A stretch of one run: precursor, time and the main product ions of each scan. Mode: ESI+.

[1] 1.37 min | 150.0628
77.0395	29
95.0495	32
99.0038	3
105.0045	3
105.0351	100
106.0378	10
150.0648	5

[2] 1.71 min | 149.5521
77.0411	28
91.0550	10
95.0507	38
96.0522	4
105.0352	100
106.0399	5

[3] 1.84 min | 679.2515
337.1060	50
338.1097	14
339.1124	3
365.1363	100
366.1400	25

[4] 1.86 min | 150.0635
77.0398	23
95.0501	28
96.0521	5
105.0355	100
106.0395	11
122.0185	3

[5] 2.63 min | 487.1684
209.0806	41
210.0847	6
226.0297	3
301.0764	100
302.0795	14
303.0723	3
319.0902	2

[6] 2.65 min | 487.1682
209.0815	42
210.0850	3
226.0301	5
243.0574	2
261.0656	2
301.0761	100
302.0787	14
303.0702	5

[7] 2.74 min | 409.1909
106.0302	6
123.0829	6
124.0411	16
141.0566	7
229.0939	5
268.0879	24
391.1968	64
392.1983	10
407.2059	6
409.1949	100

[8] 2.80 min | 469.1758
140.0504	14
149.0622	19
155.0755	19
163.0761	41
167.0720	76
181.0536	47
185.0443	36
195.1039	38
202.0466	15
203.0582	14
212.1190	63
213.1144	70
214.1186	15
232.0757	32
233.0800	29
234.0894	100
235.0979	18
259.0827	37
261.1110	56
440.1697	24
441.1797	33
469.1744	48

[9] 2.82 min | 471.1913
123.0457	3
181.0494	4
185.0432	6
212.1186	4
215.0236	3
219.0656	6
233.0800	11
234.0886	25
235.0959	10
259.0829	9
261.1133	16
263.0900	4
277.1068	3
281.1451	4
283.1569	4
317.1322	4
441.1772	6
469.2042	5
471.1903	100

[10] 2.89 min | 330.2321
81.0714	4
105.0355	25
115.0408	3
116.1087	31
123.1182	9
142.1253	4
149.0619	100
150.0652	6
330.2326	5

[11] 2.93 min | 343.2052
101.0255	4
102.0908	10
105.0357	100
106.0383	7
145.0519	25
149.0615	4
162.0762	5
163.0777	94
164.0814	9
181.0509	19
201.0421	4
202.1098	34
203.0618	4
217.0801	4
233.0816	4
243.1487	5
247.0901	5
281.1083	5
341.1939	10

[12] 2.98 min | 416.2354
81.0715	2
87.0461	2
89.0619	22
102.0935	5
115.0411	6
123.1197	20
133.0888	13
145.0517	34
146.0557	3
159.0684	6
177.1143	3
202.1102	100
203.1134	10
216.1265	14
228.1275	6
229.1323	2
239.1289	6
241.1066	2
249.0703	2
416.2338	11

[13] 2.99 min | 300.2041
81.0723	29
84.0823	15
95.0879	7
99.0456	15
102.0931	84
105.0372	8
115.0410	12
123.1192	55
124.1236	7
125.0634	4
128.1088	13
145.0521	46
159.0682	15
163.0304	4
193.1420	16
195.0360	4
202.1109	100
203.1127	11
213.0461	16
216.1263	32
231.0573	35
249.0689	22

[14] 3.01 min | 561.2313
167.0730	5
213.0448	6
217.0873	5
231.0588	34
232.0654	5
249.0704	100
250.0747	5
277.0746	18
283.1538	5
299.1037	5
307.1202	4
315.1239	4
321.1312	4
323.1544	4
337.1112	100
338.1136	14
349.1676	4
385.1616	5
387.1393	54
388.1408	8
389.1523	4
405.1481	6

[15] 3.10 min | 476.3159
87.0464	5
89.0622	95
90.0658	4
123.1190	3
131.0725	2
133.0883	100
134.0923	8
159.0685	4
175.0992	2
177.1155	34
216.1254	7
221.1434	7
233.0855	4
239.1540	2
249.1164	2
260.1165	5
265.1425	2
267.1235	2
267.1598	5
415.2610	3
459.2877	13
460.2953	4

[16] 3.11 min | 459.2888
89.0619	100
99.0453	8
107.0721	8
131.0721	10
133.0879	81
134.0918	6
167.0755	6
177.0576	6
177.1142	19
233.0806	17
249.1140	16
251.1326	8
261.1201	5

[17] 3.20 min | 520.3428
87.0470	5
89.0619	60
90.0652	4
131.0729	4
133.0882	100
134.0925	6
177.1158	37
178.1189	4
221.1427	7
265.1483	2
265.1678	2
267.1620	2
291.1253	2
459.2885	2
503.3161	15
504.3166	4
520.3398	2

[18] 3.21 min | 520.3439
87.0466	5
89.0620	82
90.0649	3
131.0733	3
133.0886	100
134.0916	9
175.1010	3
177.1156	35
178.1200	2
221.1423	9
261.1175	2
265.1105	4
265.1478	5
281.1392	3
283.1580	5
291.1198	2
295.1531	3
309.1961	3
337.1132	5
503.3170	13
504.3180	5
517.2305	3

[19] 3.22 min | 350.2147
81.0745	7
99.0477	8
102.0928	7
105.0362	9
123.1212	17
125.0620	11
137.0623	9
143.0976	17
145.0523	45
149.0625	7
151.0433	42
151.0775	11
159.0676	11
179.0741	29
187.0797	8
202.1116	100
207.0687	45
209.1203	12
211.0794	8
216.1255	24
228.1273	14
348.2067	8

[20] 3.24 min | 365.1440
105.0372	6
137.0611	6
152.0502	5
167.0742	100
168.0714	6
181.0617	5
245.0521	7
265.1111	5
275.0926	5
301.1132	5
349.1986	5
363.1483	7
365.1438	37

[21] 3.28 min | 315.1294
98.9780	5
105.0358	40
106.0402	3
149.0627	100
150.0661	10
151.0422	23
152.0466	2
159.0821	2
167.0746	3
181.0516	3
187.0794	2
249.1161	5

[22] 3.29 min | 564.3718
87.0468	5
89.0621	64
90.0658	2
107.0717	2
117.0934	2
131.0730	3
133.0888	100
134.0924	9
175.1009	3
177.1162	41
178.1193	3
221.1445	7
249.1158	2
265.1699	3
309.1955	2
323.1545	3
337.1104	6
503.3167	2
547.3448	16
548.3462	5
564.3707	4

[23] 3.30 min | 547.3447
87.0484	5
89.0620	80
131.0732	7
133.0891	100
134.0920	10
175.0992	3
177.1163	30
178.1181	4
181.0539	8
221.1428	5
233.0838	9
249.1146	7
265.1484	5
267.1648	6
285.1394	6
307.1611	12
317.0735	3
319.1160	5
337.1121	58
338.1153	13
339.1207	3
545.2183	4

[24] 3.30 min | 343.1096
86.0995	4
95.0506	5
105.0361	71
106.0403	11
123.1198	8
130.1258	30
137.0603	5
140.0507	8
149.0603	4
153.0571	7
155.0738	5
163.0788	100
164.0837	9
181.0531	88
182.0580	7
185.1668	5
202.1116	4
225.1144	11
259.0945	5
263.0881	5
267.1665	8
341.1974	10

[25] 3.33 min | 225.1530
81.0721	29
91.0574	24
93.0729	23
95.0522	23
95.0880	26
97.0674	45
99.0840	21
105.0361	21
105.0725	28
107.0877	34
109.0675	41
109.1041	100
119.0877	24
121.1041	27
123.0835	68
123.1210	26
133.1043	51
135.0846	20
137.0990	22
149.1365	22
151.1155	80
203.0639	21

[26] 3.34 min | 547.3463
89.0623	6
99.0454	6
167.0726	7
181.0511	8
233.0816	12
249.1181	8
263.0852	6
267.0930	7
267.1628	95
268.1666	14
279.1524	5
300.0994	6
301.1013	9
301.1362	13
303.1273	6
305.1420	27
307.1589	33
317.1113	6
319.1166	16
335.0817	10
337.1125	100
338.1138	13

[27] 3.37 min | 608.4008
87.0469	6
89.0627	54
90.0657	2
131.0735	4
133.0893	100
134.0921	8
175.1012	6
177.1167	45
178.1196	3
221.1434	8
265.1718	4
267.1627	33
268.1657	4
365.1455	5
547.3456	2
591.3743	21
592.3763	6
608.4007	8

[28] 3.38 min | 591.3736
87.0474	8
89.0621	61
90.0680	2
131.0732	5
133.0893	100
134.0926	6
175.1018	3
177.1161	32
181.0551	3
221.1437	4
252.0991	2
267.1638	12
268.1659	4
275.0974	4
301.1404	6
319.1198	2
337.1105	4
346.1282	4
349.1686	3
351.1617	3
351.1866	4
591.3790	3

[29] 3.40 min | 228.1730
71.0516	18
81.0730	22
91.0571	22
93.0725	37
95.0879	38
97.0672	36
99.0469	17
105.0728	33
107.0880	45
109.0678	24
109.1040	100
111.0829	16
119.0888	19
121.1043	26
123.0836	78
123.1191	20
125.0994	28
133.1043	54
135.0836	19
149.1368	30
151.1156	90
152.1201	17

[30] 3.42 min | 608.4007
89.0622	7
133.0907	6
177.1148	3
181.0541	4
267.1630	100
268.1658	12
285.1381	6
291.1260	5
293.1433	3
295.1614	2
307.1618	2
319.1137	7
337.1045	2
347.1570	2
351.1819	3
363.1503	5
365.1491	13
365.1998	4
366.1508	3
367.1802	5
587.2111	2

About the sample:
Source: Homo sapiens
MS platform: maXis
Preparation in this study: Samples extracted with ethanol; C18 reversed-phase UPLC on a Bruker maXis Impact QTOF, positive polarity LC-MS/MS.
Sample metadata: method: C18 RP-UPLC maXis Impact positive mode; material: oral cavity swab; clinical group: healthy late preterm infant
